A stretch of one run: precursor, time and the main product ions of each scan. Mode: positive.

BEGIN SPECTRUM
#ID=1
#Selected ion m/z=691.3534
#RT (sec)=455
1. 571.4161 / 100
2. 689.4886 / 69
3. 572.4245 / 34
4. 680.9819 / 21
5. 337.1018 / 17
6. 591.4401 / 17
7. 688.4669 / 17
8. 173.1276 / 17
9. 221.1345 / 16
10. 123.1164 / 15
11. 250.1667 / 15
12. 287.1814 / 15
13. 520.1423 / 15
14. 265.1022 / 15
15. 573.4200 / 15
16. 591.3956 / 15
17. 331.1750 / 14
18. 459.7617 / 14
END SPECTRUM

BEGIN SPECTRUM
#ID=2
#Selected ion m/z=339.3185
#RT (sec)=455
1. 337.1032 / 100
2. 303.3000 / 14
3. 181.1207 / 11
4. 163.0724 / 9
5. 205.1955 / 8
6. 298.6840 / 8
7. 307.1912 / 8
8. 307.7002 / 8
9. 307.8257 / 8
10. 139.1060 / 7
11. 288.1762 / 7
12. 337.1515 / 7
13. 105.0324 / 7
14. 125.1320 / 7
15. 188.0679 / 7
16. 321.3123 / 7
17. 113.0953 / 6
18. 135.0789 / 6
END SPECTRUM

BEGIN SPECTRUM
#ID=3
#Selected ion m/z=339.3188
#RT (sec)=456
1. 337.1039 / 100
2. 321.3121 / 16
3. 303.3020 / 12
4. 153.1241 / 11
5. 121.1000 / 10
6. 163.1483 / 10
7. 149.1339 / 8
8. 209.1911 / 8
9. 213.1833 / 7
10. 177.1618 / 7
11. 199.1713 / 7
12. 322.3152 / 7
13. 191.1826 / 6
14. 261.2713 / 6
15. 105.0649 / 5
16. 93.0725 / 5
17. 108.0902 / 5
18. 111.1187 / 5
END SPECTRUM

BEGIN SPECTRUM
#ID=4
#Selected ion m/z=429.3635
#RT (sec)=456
1. 411.3600 / 100
2. 393.3517 / 61
3. 345.2806 / 54
4. 412.3669 / 48
5. 409.3482 / 46
6. 394.3515 / 44
7. 299.2365 / 41
8. 271.2063 / 34
9. 231.1718 / 33
10. 309.2556 / 33
11. 413.3772 / 33
12. 309.2864 / 30
13. 427.3011 / 30
14. 233.1200 / 27
15. 303.2290 / 27
16. 317.2461 / 26
17. 105.0690 / 25
18. 241.1952 / 23
END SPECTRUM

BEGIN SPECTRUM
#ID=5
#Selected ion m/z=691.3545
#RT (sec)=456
1. 571.4183 / 100
2. 572.4216 / 35
3. 391.2761 / 18
4. 591.4356 / 14
5. 587.4056 / 14
6. 142.9385 / 13
7. 151.0296 / 11
8. 239.0872 / 10
9. 573.4214 / 10
10. 309.1226 / 10
11. 527.3940 / 8
12. 592.4451 / 8
13. 611.4069 / 8
14. 680.9844 / 8
15. 689.4810 / 8
16. 347.2534 / 7
17. 687.5500 / 7
18. 612.4092 / 7
END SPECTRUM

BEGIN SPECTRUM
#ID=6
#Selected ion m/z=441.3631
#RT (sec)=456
1. 405.3503 / 100
2. 423.3619 / 84
3. 424.3688 / 44
4. 149.1346 / 30
5. 191.1776 / 29
6. 235.1694 / 26
7. 217.1947 / 25
8. 105.0677 / 24
9. 171.1133 / 21
10. 147.1131 / 21
11. 107.0864 / 19
12. 219.2071 / 19
13. 219.1717 / 18
14. 231.2085 / 18
15. 121.1019 / 18
16. 245.2290 / 18
17. 199.1469 / 17
18. 159.1159 / 16
END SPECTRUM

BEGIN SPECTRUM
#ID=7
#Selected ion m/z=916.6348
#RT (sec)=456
1. 789.9842 / 100
2. 677.9721 / 90
3. 309.2766 / 79
4. 453.9424 / 58
5. 657.9723 / 39
6. 566.9470 / 32
7. 321.9309 / 30
8. 341.9301 / 30
9. 319.9267 / 27
10. 431.9445 / 21
11. 230.9261 / 21
12. 339.9446 / 20
13. 299.9215 / 19
14. 790.9847 / 18
15. 913.5980 / 18
16. 451.9556 / 18
17. 543.9604 / 18
18. 914.5242 / 17
END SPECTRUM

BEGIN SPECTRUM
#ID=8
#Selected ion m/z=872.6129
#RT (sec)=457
1. 309.2776 / 100
2. 514.3602 / 11
3. 869.5162 / 11
4. 868.4735 / 11
5. 310.2816 / 10
6. 856.6041 / 9
7. 133.0828 / 9
8. 453.3329 / 9
9. 545.3378 / 8
10. 513.3505 / 8
11. 535.3403 / 8
12. 835.5743 / 8
13. 195.1457 / 8
14. 870.6087 / 8
15. 870.5367 / 8
16. 454.3389 / 7
17. 185.1364 / 7
18. 365.1234 / 7
END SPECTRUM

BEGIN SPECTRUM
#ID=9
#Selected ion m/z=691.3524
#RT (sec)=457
1. 571.4163 / 100
2. 142.9395 / 52
3. 590.4359 / 52
4. 337.1067 / 46
5. 689.4902 / 42
6. 395.2867 / 39
7. 527.3920 / 39
8. 363.2581 / 37
9. 611.4777 / 37
10. 572.4232 / 34
11. 136.1206 / 27
12. 612.4714 / 27
13. 313.2757 / 23
14. 413.2900 / 23
15. 589.4278 / 23
16. 131.0835 / 21
17. 237.1518 / 21
18. 347.2565 / 21
END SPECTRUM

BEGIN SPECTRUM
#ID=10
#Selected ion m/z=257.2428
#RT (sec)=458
1. 257.2467 / 100
2. 103.0745 / 17
3. 117.0900 / 11
4. 173.1528 / 10
5. 131.1063 / 10
6. 139.1106 / 9
7. 121.1012 / 9
8. 187.1698 / 9
9. 149.1304 / 8
10. 125.0962 / 7
11. 107.0840 / 7
12. 159.1381 / 7
13. 219.2085 / 6
14. 101.0589 / 6
15. 145.1229 / 6
16. 135.1154 / 5
17. 163.1494 / 4
18. 95.0844 / 4
END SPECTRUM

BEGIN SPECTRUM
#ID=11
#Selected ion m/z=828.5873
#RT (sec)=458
1. 309.2784 / 100
2. 173.1522 / 73
3. 231.1947 / 48
4. 310.2831 / 47
5. 825.9619 / 33
6. 811.5805 / 23
7. 233.1792 / 22
8. 449.3295 / 20
9. 289.2357 / 18
10. 174.1556 / 17
11. 232.1988 / 17
12. 825.5577 / 16
13. 311.2908 / 15
14. 175.1325 / 14
15. 217.1258 / 13
16. 405.3188 / 13
17. 135.1156 / 12
18. 524.3260 / 12
END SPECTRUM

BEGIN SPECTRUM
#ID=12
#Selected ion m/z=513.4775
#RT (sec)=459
1. 257.2468 / 100
2. 239.2360 / 93
3. 510.3483 / 31
4. 275.2577 / 18
5. 511.3485 / 17
6. 258.2519 / 15
7. 240.2374 / 14
8. 123.1156 / 10
9. 109.0995 / 8
10. 221.2241 / 8
11. 137.1322 / 7
12. 95.0842 / 6
13. 133.0997 / 5
14. 471.3457 / 5
15. 453.3375 / 5
16. 259.2531 / 4
17. 125.1298 / 4
18. 227.1244 / 4
END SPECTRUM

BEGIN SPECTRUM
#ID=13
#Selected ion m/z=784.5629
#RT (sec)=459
1. 309.2779 / 100
2. 310.2814 / 27
3. 767.5511 / 21
4. 768.5525 / 8
5. 311.2858 / 4
6. 781.4178 / 3
END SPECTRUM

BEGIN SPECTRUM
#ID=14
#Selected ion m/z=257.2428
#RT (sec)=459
1. 257.2466 / 100
2. 103.0748 / 12
3. 153.1279 / 8
4. 117.0903 / 7
5. 163.0741 / 7
6. 121.1031 / 7
7. 159.1381 / 6
8. 215.1971 / 6
9. 173.1544 / 6
10. 201.1791 / 5
11. 131.1060 / 5
12. 139.1097 / 5
13. 149.1304 / 5
14. 95.0857 / 5
15. 187.1714 / 5
16. 111.1192 / 5
17. 219.2094 / 4
18. 135.1142 / 4
END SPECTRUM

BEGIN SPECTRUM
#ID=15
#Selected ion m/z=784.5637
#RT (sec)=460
1. 309.2771 / 100
2. 310.2806 / 28
3. 767.5568 / 14
4. 781.5101 / 14
5. 501.2764 / 10
6. 141.1108 / 9
7. 265.1675 / 9
8. 747.5356 / 9
9. 147.1155 / 9
10. 751.4993 / 8
11. 781.4194 / 8
12. 768.5674 / 7
13. 82.1071 / 7
14. 288.1894 / 7
15. 135.1227 / 7
16. 95.0857 / 6
17. 283.1891 / 6
18. 163.1084 / 6
END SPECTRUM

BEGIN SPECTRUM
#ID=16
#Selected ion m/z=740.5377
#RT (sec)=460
1. 309.2771 / 100
2. 723.5250 / 32
3. 310.2819 / 29
4. 724.5244 / 11
5. 283.2653 / 7
6. 311.2834 / 6
7. 123.1173 / 5
8. 738.5024 / 5
9. 97.1009 / 4
10. 329.2188 / 4
11. 726.5144 / 4
12. 109.1023 / 4
13. 151.0970 / 4
14. 725.5420 / 4
15. 177.1145 / 4
16. 339.3055 / 4
17. 362.7243 / 4
18. 721.7101 / 4
END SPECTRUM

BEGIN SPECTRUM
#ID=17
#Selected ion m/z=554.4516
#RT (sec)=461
1. 537.4346 / 100
2. 538.4386 / 32
3. 327.1983 / 21
4. 133.0833 / 19
5. 221.1346 / 17
6. 551.3911 / 14
7. 548.8963 / 13
8. 309.2749 / 13
9. 299.2941 / 12
10. 343.3209 / 11
11. 211.2440 / 11
12. 552.3795 / 10
13. 89.0638 / 9
14. 163.0792 / 9
15. 122.9134 / 8
16. 133.1049 / 8
17. 141.1156 / 8
18. 363.7815 / 8
END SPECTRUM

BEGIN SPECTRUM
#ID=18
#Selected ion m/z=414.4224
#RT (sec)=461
1. 414.4280 / 100
2. 396.4180 / 42
3. 397.4203 / 24
4. 411.3004 / 10
5. 378.4086 / 9
6. 317.3027 / 8
7. 107.0690 / 8
8. 411.3589 / 8
9. 318.3093 / 7
10. 412.3195 / 7
11. 412.3609 / 7
12. 399.3152 / 4
13. 131.0836 / 4
14. 396.3380 / 4
15. 397.3521 / 4
16. 209.1616 / 4
17. 273.2312 / 4
18. 111.1166 / 4
END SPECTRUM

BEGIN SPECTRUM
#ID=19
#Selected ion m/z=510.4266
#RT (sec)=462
1. 493.4086 / 100
2. 494.4121 / 35
3. 283.1740 / 17
4. 284.1777 / 13
5. 133.0851 / 11
6. 299.2899 / 11
7. 211.2402 / 6
8. 495.3675 / 6
9. 487.1862 / 6
10. 178.1176 / 5
11. 213.1093 / 5
12. 271.0338 / 5
13. 300.2907 / 5
14. 343.3150 / 5
15. 165.1283 / 5
16. 391.2699 / 5
17. 117.0901 / 5
18. 133.0324 / 5
END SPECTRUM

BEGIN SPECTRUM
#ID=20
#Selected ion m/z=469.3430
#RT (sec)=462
1. 449.3835 / 100
2. 450.3847 / 45
3. 239.1482 / 23
4. 453.3386 / 20
5. 451.3918 / 17
6. 133.0840 / 16
7. 299.2921 / 16
8. 425.3398 / 15
9. 105.0694 / 12
10. 240.1494 / 10
11. 466.3457 / 10
12. 452.3801 / 10
13. 123.1163 / 9
14. 211.2370 / 9
15. 454.3324 / 9
16. 213.1124 / 8
17. 121.1006 / 8
18. 467.3460 / 8
END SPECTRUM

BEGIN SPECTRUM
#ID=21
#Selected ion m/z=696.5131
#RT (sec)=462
1. 309.2784 / 100
2. 679.4999 / 26
3. 310.2816 / 23
4. 680.4996 / 14
5. 133.0881 / 6
6. 311.2841 / 6
7. 353.0756 / 5
8. 441.3571 / 5
9. 663.4597 / 4
10. 97.0999 / 4
11. 102.0685 / 4
12. 227.0630 / 4
13. 313.2701 / 4
14. 578.3078 / 4
15. 227.1327 / 4
16. 241.2198 / 4
17. 365.2293 / 4
18. 262.2426 / 4
END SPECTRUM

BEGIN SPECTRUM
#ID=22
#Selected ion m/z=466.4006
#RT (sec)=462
1. 449.3824 / 100
2. 239.1478 / 28
3. 450.3867 / 17
4. 177.1123 / 16
5. 133.0848 / 13
6. 299.2921 / 10
7. 448.3788 / 8
8. 451.3860 / 8
9. 151.0942 / 5
10. 255.2713 / 4
11. 240.1459 / 4
12. 412.3205 / 4
13. 383.3156 / 4
14. 361.3259 / 3
15. 451.3284 / 3
END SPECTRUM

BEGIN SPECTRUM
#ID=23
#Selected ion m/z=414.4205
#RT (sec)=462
1. 396.4166 / 100
2. 397.4220 / 50
3. 107.0697 / 39
4. 317.3028 / 32
5. 192.1136 / 17
6. 187.0274 / 16
7. 411.3540 / 16
8. 396.3696 / 15
9. 398.4217 / 14
10. 412.3647 / 12
11. 108.0738 / 11
12. 240.1495 / 11
13. 314.2668 / 11
14. 105.0685 / 10
15. 206.1942 / 10
16. 366.1972 / 10
17. 396.3199 / 10
18. 412.3272 / 10
END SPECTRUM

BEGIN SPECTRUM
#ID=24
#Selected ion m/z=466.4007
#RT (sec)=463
1. 449.3820 / 100
2. 239.1484 / 37
3. 450.3866 / 32
4. 133.0860 / 13
5. 177.1107 / 6
6. 299.2921 / 4
7. 255.2635 / 4
8. 240.1524 / 4
9. 451.3851 / 3
END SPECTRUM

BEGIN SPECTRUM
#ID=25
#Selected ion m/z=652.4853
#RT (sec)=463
1. 309.2797 / 100
2. 337.1029 / 47
3. 310.2809 / 32
4. 635.4742 / 28
5. 636.4777 / 26
6. 311.2883 / 17
7. 338.1061 / 12
8. 227.1243 / 10
9. 467.3366 / 9
10. 637.4432 / 9
11. 638.4873 / 9
12. 415.2303 / 8
13. 339.1128 / 6
14. 319.2205 / 6
15. 442.2276 / 6
16. 181.1420 / 6
17. 397.2269 / 6
18. 405.3475 / 6
END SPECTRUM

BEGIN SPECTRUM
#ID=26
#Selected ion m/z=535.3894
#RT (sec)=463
1. 526.8860 / 100
2. 527.3856 / 81
3. 133.0843 / 52
4. 527.8873 / 22
5. 493.3262 / 21
6. 529.3672 / 20
7. 529.8773 / 18
8. 425.3210 / 16
9. 453.1852 / 15
10. 155.1092 / 14
11. 289.1625 / 14
12. 532.3815 / 14
13. 517.3256 / 14
14. 265.1645 / 13
15. 169.1224 / 12
16. 124.0768 / 12
17. 494.3319 / 12
18. 328.2636 / 12
END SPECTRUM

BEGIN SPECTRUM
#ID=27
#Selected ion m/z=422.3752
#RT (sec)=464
1. 405.3557 / 100
2. 195.1221 / 52
3. 406.3584 / 33
4. 133.0856 / 16
5. 177.1098 / 9
6. 299.2917 / 6
7. 300.3007 / 6
8. 135.0903 / 5
9. 151.0938 / 4
10. 407.3629 / 4
11. 196.1239 / 4
12. 195.2012 / 4
13. 317.2980 / 3
14. 211.2437 / 3
15. 339.2845 / 3
16. 191.1861 / 3
END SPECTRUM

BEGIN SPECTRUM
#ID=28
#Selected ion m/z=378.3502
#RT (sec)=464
1. 151.0960 / 100
2. 361.3299 / 98
3. 133.0851 / 23
4. 362.3325 / 18
5. 152.0999 / 9
6. 337.1025 / 7
7. 211.2378 / 6
8. 357.1973 / 6
9. 299.2927 / 6
10. 363.3355 / 5
11. 209.0791 / 5
12. 199.0225 / 5
13. 119.0842 / 4
14. 255.2627 / 4
15. 317.3051 / 4
16. 213.0410 / 4
17. 339.1824 / 4
18. 155.1785 / 4
END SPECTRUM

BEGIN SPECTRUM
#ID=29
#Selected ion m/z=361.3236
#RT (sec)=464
1. 163.0742 / 100
2. 105.0329 / 36
3. 164.0775 / 25
4. 151.0954 / 11
5. 106.0361 / 9
6. 133.0850 / 9
7. 211.2361 / 3
END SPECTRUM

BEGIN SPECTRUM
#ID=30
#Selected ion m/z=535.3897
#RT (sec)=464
1. 535.3927 / 100
2. 526.8881 / 37
3. 133.0841 / 26
4. 533.3765 / 21
5. 529.3654 / 19
6. 527.3820 / 16
7. 121.1017 / 15
8. 265.1870 / 13
9. 514.8638 / 12
10. 363.8004 / 12
11. 494.3282 / 11
12. 141.1094 / 11
13. 313.2715 / 10
14. 507.3487 / 10
15. 519.3673 / 10
16. 269.7032 / 10
17. 297.2441 / 10
18. 505.3651 / 10
END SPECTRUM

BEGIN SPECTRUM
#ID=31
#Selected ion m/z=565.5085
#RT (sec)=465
1. 265.2519 / 100
2. 283.2611 / 57
3. 529.4943 / 22
4. 266.2554 / 21
5. 247.2406 / 19
6. 547.5045 / 17
7. 284.2629 / 16
8. 309.2774 / 13
9. 530.5031 / 10
10. 121.1006 / 9
11. 213.1819 / 6
12. 548.5086 / 6
13. 143.1065 / 5
14. 214.1847 / 5
15. 185.1506 / 5
16. 248.2442 / 5
17. 115.0759 / 5
18. 310.2801 / 5
END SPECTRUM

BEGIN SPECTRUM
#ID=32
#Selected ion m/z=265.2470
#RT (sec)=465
1. 247.2399 / 100
2. 121.0996 / 31
3. 135.1182 / 30
4. 163.1504 / 16
5. 111.1177 / 16
6. 149.1325 / 15
7. 137.1324 / 14
8. 95.0858 / 14
9. 97.1017 / 10
10. 123.1130 / 9
11. 125.0976 / 9
12. 151.1495 / 9
13. 195.1746 / 9
14. 204.9504 / 9
15. 248.2419 / 9
16. 122.1035 / 8
17. 139.1105 / 8
18. 152.1520 / 8
END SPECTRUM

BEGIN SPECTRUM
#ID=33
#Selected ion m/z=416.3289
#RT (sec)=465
1. 143.0696 / 100
2. 125.0588 / 91
3. 399.3103 / 74
4. 239.2359 / 57
5. 381.2977 / 57
6. 414.4272 / 48
7. 396.4172 / 46
8. 400.3109 / 21
9. 144.0712 / 15
10. 416.3327 / 15
11. 339.2839 / 11
12. 97.0660 / 11
13. 240.2361 / 11
14. 397.4176 / 10
15. 382.3004 / 10
16. 109.0980 / 9
17. 115.0722 / 8
18. 123.1176 / 8
END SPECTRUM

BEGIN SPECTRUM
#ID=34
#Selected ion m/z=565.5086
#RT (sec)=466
1. 265.2520 / 100
2. 283.2622 / 57
3. 529.4954 / 18
4. 247.2426 / 16
5. 266.2558 / 14
6. 547.5050 / 14
7. 309.2776 / 10
8. 213.1833 / 10
9. 284.2643 / 8
10. 121.1006 / 7
11. 135.1172 / 7
12. 547.4174 / 6
13. 177.1620 / 6
14. 530.5013 / 6
15. 107.0852 / 6
16. 163.1469 / 5
17. 248.2456 / 5
18. 109.1010 / 5
END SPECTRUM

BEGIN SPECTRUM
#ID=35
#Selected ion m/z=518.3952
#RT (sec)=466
1. 313.2728 / 100
2. 245.1376 / 80
3. 483.3674 / 58
4. 227.1268 / 42
5. 314.2748 / 26
6. 246.1398 / 17
7. 484.3683 / 16
8. 309.2751 / 14
9. 228.1315 / 9
10. 481.3513 / 5
11. 125.0959 / 5
12. 516.3701 / 5
13. 485.3677 / 5
14. 515.3673 / 4
15. 503.3920 / 4
16. 97.1030 / 4
17. 315.2987 / 4
18. 310.2779 / 3
END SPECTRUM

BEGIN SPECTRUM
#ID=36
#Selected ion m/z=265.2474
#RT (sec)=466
1. 247.2414 / 100
2. 248.2438 / 40
3. 111.1190 / 35
4. 135.1135 / 35
5. 121.0986 / 31
6. 169.1533 / 30
7. 107.0838 / 28
8. 205.1952 / 27
9. 224.0977 / 27
10. 109.1005 / 25
11. 95.0810 / 25
12. 97.1039 / 25
13. 113.0212 / 25
14. 127.1123 / 24
15. 223.0631 / 23
16. 137.1314 / 22
17. 153.1296 / 22
18. 163.1490 / 22
END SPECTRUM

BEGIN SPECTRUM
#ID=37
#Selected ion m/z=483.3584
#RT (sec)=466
1. 481.3560 / 100
2. 441.3330 / 83
3. 177.1125 / 78
4. 227.1265 / 57
5. 144.0723 / 40
6. 191.1788 / 40
7. 221.1316 / 37
8. 451.3506 / 35
9. 339.2193 / 31
10. 125.0963 / 31
11. 465.3565 / 30
12. 155.0942 / 29
13. 210.1172 / 29
14. 133.0851 / 28
15. 439.3148 / 28
16. 309.1965 / 26
17. 109.0688 / 25
18. 239.2629 / 25
END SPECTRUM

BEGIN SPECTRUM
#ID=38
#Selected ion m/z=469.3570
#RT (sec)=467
1. 460.8452 / 100
2. 469.3613 / 82
3. 461.3531 / 57
4. 463.3208 / 47
5. 463.8249 / 38
6. 461.8532 / 30
7. 467.3800 / 20
8. 377.2084 / 20
9. 177.1111 / 19
10. 133.0866 / 17
11. 340.2079 / 16
12. 452.8390 / 15
13. 348.7169 / 14
14. 385.7989 / 14
15. 351.1957 / 14
16. 409.3510 / 14
17. 117.0913 / 13
18. 241.1888 / 12
END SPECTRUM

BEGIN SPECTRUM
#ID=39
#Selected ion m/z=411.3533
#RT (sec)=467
1. 189.1640 / 100
2. 409.3377 / 90
3. 147.1138 / 88
4. 107.0496 / 81
5. 157.0988 / 81
6. 395.3596 / 81
7. 323.2755 / 79
8. 396.4168 / 79
9. 131.0880 / 74
10. 387.2177 / 71
11. 111.1186 / 69
12. 237.1671 / 69
13. 264.2004 / 67
14. 345.2344 / 64
15. 391.3485 / 64
16. 117.0685 / 62
17. 137.1316 / 62
18. 371.1827 / 62
END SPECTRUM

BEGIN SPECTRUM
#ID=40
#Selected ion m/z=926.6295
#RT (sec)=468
1. 926.6433 / 100
2. 923.0111 / 69
3. 922.0065 / 48
4. 922.6910 / 23
5. 677.9716 / 19
6. 924.0195 / 18
7. 923.6913 / 16
8. 433.9447 / 15
9. 565.9611 / 14
10. 523.3541 / 13
11. 247.9302 / 12
12. 924.6962 / 12
13. 453.9510 / 9
14. 789.9891 / 8
15. 790.9817 / 8
16. 924.8375 / 6
17. 319.9281 / 6
18. 379.0417 / 6
END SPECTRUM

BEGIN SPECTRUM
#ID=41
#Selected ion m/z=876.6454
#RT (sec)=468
1. 859.6327 / 100
2. 860.6335 / 35
3. 177.1106 / 34
4. 133.0851 / 27
5. 221.1350 / 16
6. 313.3088 / 12
7. 861.6485 / 10
8. 265.1593 / 10
9. 485.2882 / 10
10. 353.2134 / 9
11. 195.1012 / 8
12. 523.3576 / 8
13. 874.6521 / 8
14. 314.3128 / 8
15. 676.3722 / 7
16. 873.4141 / 7
17. 873.4754 / 7
18. 873.6201 / 7
END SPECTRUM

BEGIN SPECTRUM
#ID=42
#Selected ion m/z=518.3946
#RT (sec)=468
1. 245.1378 / 100
2. 313.2721 / 92
3. 227.1272 / 86
4. 483.3660 / 56
5. 314.2753 / 25
6. 228.1298 / 18
7. 246.1409 / 17
8. 481.3482 / 15
9. 484.3698 / 14
10. 515.3672 / 12
11. 243.1204 / 10
12. 105.0684 / 9
13. 482.3546 / 8
14. 189.1112 / 7
15. 171.1015 / 7
16. 244.1315 / 6
17. 125.0941 / 6
18. 239.2352 / 6
END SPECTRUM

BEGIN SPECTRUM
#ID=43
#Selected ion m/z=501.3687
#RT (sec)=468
1. 227.1265 / 100
2. 245.1367 / 99
3. 313.2721 / 84
4. 483.3662 / 60
5. 484.3702 / 28
6. 314.2748 / 19
7. 228.1291 / 15
8. 246.1422 / 14
9. 171.1002 / 10
10. 485.3715 / 10
11. 481.3487 / 8
12. 125.0943 / 8
13. 97.1011 / 7
14. 107.0852 / 6
15. 189.1096 / 6
16. 172.1034 / 6
17. 109.0999 / 5
18. 439.3543 / 5
END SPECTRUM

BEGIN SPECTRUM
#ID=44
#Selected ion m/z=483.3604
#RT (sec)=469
1. 481.3532 / 100
2. 467.3700 / 99
3. 227.1270 / 65
4. 125.0963 / 47
5. 201.0498 / 43
6. 172.9757 / 40
7. 171.1036 / 38
8. 401.1710 / 35
9. 445.3671 / 35
10. 451.3398 / 35
11. 107.0849 / 34
12. 343.7178 / 34
13. 239.1491 / 32
14. 361.7402 / 32
15. 405.3632 / 32
16. 463.3818 / 32
17. 189.1090 / 31
18. 228.1293 / 31
END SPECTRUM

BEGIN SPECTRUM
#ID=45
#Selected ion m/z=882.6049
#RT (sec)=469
1. 878.6650 / 100
2. 879.6681 / 47
3. 880.6733 / 22
4. 878.5637 / 18
5. 587.3645 / 15
6. 309.1966 / 14
7. 880.6142 / 14
8. 322.7358 / 13
9. 117.0921 / 12
10. 598.3630 / 11
11. 169.1558 / 11
12. 177.1057 / 11
13. 178.1334 / 11
14. 473.4001 / 11
15. 129.0541 / 11
16. 145.1016 / 11
17. 159.1162 / 11
18. 264.1486 / 11
END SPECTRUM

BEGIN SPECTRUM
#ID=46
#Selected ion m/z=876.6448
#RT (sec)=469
1. 859.6334 / 100
2. 133.0838 / 68
3. 860.6381 / 41
4. 309.1823 / 35
5. 177.1109 / 33
6. 523.3616 / 33
7. 521.3438 / 31
8. 233.2277 / 29
9. 874.6174 / 28
10. 217.1258 / 27
11. 625.1866 / 27
12. 874.5638 / 27
13. 860.6907 / 26
14. 97.0988 / 25
15. 279.1585 / 25
16. 361.3282 / 25
17. 636.1409 / 25
18. 173.1535 / 24
END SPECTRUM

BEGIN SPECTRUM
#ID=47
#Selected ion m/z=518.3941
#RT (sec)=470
1. 483.3671 / 100
2. 227.1267 / 81
3. 313.2725 / 46
4. 245.1375 / 45
5. 484.3702 / 32
6. 481.3508 / 14
7. 314.2757 / 14
8. 243.1218 / 10
9. 228.1291 / 8
10. 482.3548 / 6
11. 246.1405 / 5
12. 187.0948 / 5
13. 123.0776 / 5
14. 485.3728 / 5
15. 125.0949 / 4
16. 97.1018 / 3
17. 171.1004 / 3
END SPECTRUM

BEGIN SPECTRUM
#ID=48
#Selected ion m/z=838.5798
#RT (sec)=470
1. 523.3586 / 100
2. 834.6385 / 77
3. 835.6432 / 49
4. 524.3657 / 29
5. 337.1058 / 19
6. 521.3350 / 16
7. 365.1315 / 15
8. 147.1131 / 13
9. 836.6564 / 12
10. 836.7148 / 12
11. 233.1721 / 11
12. 817.6263 / 11
13. 309.2755 / 11
14. 315.2083 / 11
15. 554.2927 / 10
16. 674.5430 / 10
17. 181.1178 / 10
18. 366.1322 / 10
END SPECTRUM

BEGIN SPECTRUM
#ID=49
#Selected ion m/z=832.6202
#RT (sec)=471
1. 815.6117 / 100
2. 523.3597 / 47
3. 484.3725 / 30
4. 816.6117 / 27
5. 228.1277 / 21
6. 313.3110 / 19
7. 133.0852 / 18
8. 177.1104 / 17
9. 265.1651 / 17
10. 221.1368 / 15
11. 189.1148 / 14
12. 127.1460 / 14
13. 591.3611 / 13
14. 817.6116 / 13
15. 483.3655 / 12
16. 524.3583 / 12
17. 171.0982 / 12
18. 227.1182 / 11
END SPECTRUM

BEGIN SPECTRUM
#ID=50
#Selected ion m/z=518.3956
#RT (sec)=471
1. 483.3661 / 100
2. 227.1265 / 51
3. 484.3699 / 33
4. 245.1375 / 31
5. 313.2722 / 28
6. 228.1317 / 8
7. 314.2763 / 7
8. 189.1075 / 7
9. 485.3708 / 6
10. 246.1426 / 4
11. 97.1005 / 4
END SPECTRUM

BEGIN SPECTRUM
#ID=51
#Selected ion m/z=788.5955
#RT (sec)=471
1. 771.5827 / 100
2. 772.5870 / 34
3. 133.0848 / 22
4. 313.3075 / 16
5. 177.1109 / 14
6. 547.3325 / 10
7. 309.1932 / 10
8. 773.5927 / 10
9. 314.3160 / 9
10. 353.2178 / 9
11. 265.1602 / 8
12. 117.0902 / 8
13. 357.3339 / 8
14. 365.1395 / 8
15. 786.5236 / 8
16. 184.0686 / 7
17. 338.1125 / 7
18. 397.2503 / 7
END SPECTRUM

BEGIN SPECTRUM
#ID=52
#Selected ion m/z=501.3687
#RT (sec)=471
1. 483.3670 / 100
2. 227.1277 / 81
3. 245.1386 / 40
4. 313.2701 / 38
5. 484.3717 / 32
6. 228.1294 / 13
7. 314.2733 / 12
8. 485.3766 / 12
9. 123.1188 / 12
10. 189.1134 / 10
11. 195.1175 / 10
12. 171.1004 / 9
13. 246.1407 / 9
14. 109.1004 / 8
15. 482.3971 / 7
16. 405.3646 / 7
17. 499.3741 / 7
18. 257.2025 / 6
END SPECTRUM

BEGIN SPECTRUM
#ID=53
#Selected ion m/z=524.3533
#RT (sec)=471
1. 339.2897 / 100
2. 509.3809 / 84
3. 227.1274 / 75
4. 245.1376 / 71
5. 521.3383 / 49
6. 521.3889 / 45
7. 283.1674 / 36
8. 507.4234 / 32
9. 166.0749 / 28
10. 357.7207 / 27
11. 193.1164 / 26
12. 479.3920 / 26
13. 207.1107 / 25
14. 227.1708 / 24
15. 509.4475 / 24
16. 228.1337 / 23
17. 230.1411 / 23
18. 262.1846 / 23
END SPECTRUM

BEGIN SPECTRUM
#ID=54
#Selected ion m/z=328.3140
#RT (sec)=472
1. 310.3102 / 100
2. 121.1011 / 85
3. 163.1491 / 85
4. 293.2807 / 70
5. 219.2138 / 63
6. 275.2745 / 52
7. 131.0835 / 50
8. 140.9857 / 50
9. 149.0631 / 48
10. 217.1610 / 48
11. 111.1186 / 46
12. 135.1111 / 46
13. 157.1387 / 46
14. 128.1037 / 44
15. 170.1520 / 44
16. 273.1883 / 44
17. 212.2379 / 43
18. 253.0140 / 43
END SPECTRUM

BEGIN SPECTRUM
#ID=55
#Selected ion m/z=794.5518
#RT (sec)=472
1. 790.6141 / 100
2. 791.6170 / 66
3. 792.6069 / 46
4. 773.5834 / 29
5. 310.2832 / 27
6. 309.2013 / 22
7. 791.5052 / 21
8. 761.5569 / 20
9. 184.0712 / 19
10. 365.1375 / 19
11. 109.1001 / 17
12. 224.1483 / 16
13. 783.9106 / 16
14. 107.0468 / 15
15. 199.1556 / 15
16. 247.1379 / 15
17. 370.7309 / 15
18. 774.5972 / 15
END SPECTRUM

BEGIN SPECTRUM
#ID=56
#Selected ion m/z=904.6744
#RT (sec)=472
1. 173.1524 / 100
2. 887.6608 / 83
3. 231.1942 / 81
4. 495.3731 / 54
5. 227.1588 / 45
6. 901.5932 / 43
7. 117.0900 / 41
8. 888.6639 / 40
9. 115.1106 / 39
10. 889.6947 / 37
11. 463.2764 / 35
12. 902.6141 / 34
13. 496.3786 / 33
14. 289.2385 / 31
15. 274.0862 / 30
16. 902.1419 / 30
17. 193.0986 / 28
18. 125.0963 / 27
END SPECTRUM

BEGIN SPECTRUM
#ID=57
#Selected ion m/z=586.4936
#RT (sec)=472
1. 568.4937 / 100
2. 312.2551 / 52
3. 550.4816 / 37
4. 569.4955 / 34
5. 532.4740 / 32
6. 280.2625 / 29
7. 330.2655 / 19
8. 551.4877 / 16
9. 570.5015 / 16
10. 298.2710 / 14
11. 263.2368 / 12
12. 326.2649 / 10
13. 571.4033 / 10
14. 425.3295 / 10
15. 568.6093 / 10
16. 313.2600 / 10
17. 551.4206 / 9
18. 119.0885 / 9
END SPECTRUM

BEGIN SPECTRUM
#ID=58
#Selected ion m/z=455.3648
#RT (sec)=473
1. 455.3712 / 100
2. 361.3283 / 36
3. 151.0954 / 12
4. 125.0941 / 7
5. 143.1071 / 7
6. 239.2363 / 7
7. 123.1162 / 7
8. 115.1118 / 6
9. 173.1553 / 6
10. 453.3288 / 6
11. 157.1025 / 6
12. 185.1345 / 6
13. 199.1289 / 6
14. 435.3700 / 5
15. 109.1012 / 5
16. 413.3723 / 5
17. 453.3618 / 5
18. 95.0845 / 4
END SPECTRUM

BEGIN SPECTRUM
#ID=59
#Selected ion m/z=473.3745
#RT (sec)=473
1. 455.3727 / 100
2. 456.3764 / 35
3. 313.2707 / 32
4. 217.1426 / 20
5. 314.2753 / 13
6. 239.2354 / 11
7. 125.0937 / 7
8. 331.2863 / 5
9. 240.2405 / 5
10. 218.1501 / 4
11. 107.0852 / 4
12. 119.0819 / 4
13. 199.1359 / 3
END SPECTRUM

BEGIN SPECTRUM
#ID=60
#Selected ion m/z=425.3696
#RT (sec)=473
1. 425.3755 / 100
2. 407.3664 / 64
3. 161.1308 / 24
4. 109.1001 / 21
5. 145.0999 / 20
6. 105.0697 / 18
7. 147.1129 / 17
8. 187.1478 / 16
9. 191.1794 / 15
10. 119.0852 / 15
11. 408.3687 / 15
12. 153.0886 / 14
13. 159.1158 / 14
14. 95.0847 / 14
15. 121.1002 / 13
16. 133.1010 / 13
17. 135.1157 / 13
18. 131.0853 / 13
END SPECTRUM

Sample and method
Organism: Homo sapiens
Mass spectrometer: maXis
Material: skin swab
Project: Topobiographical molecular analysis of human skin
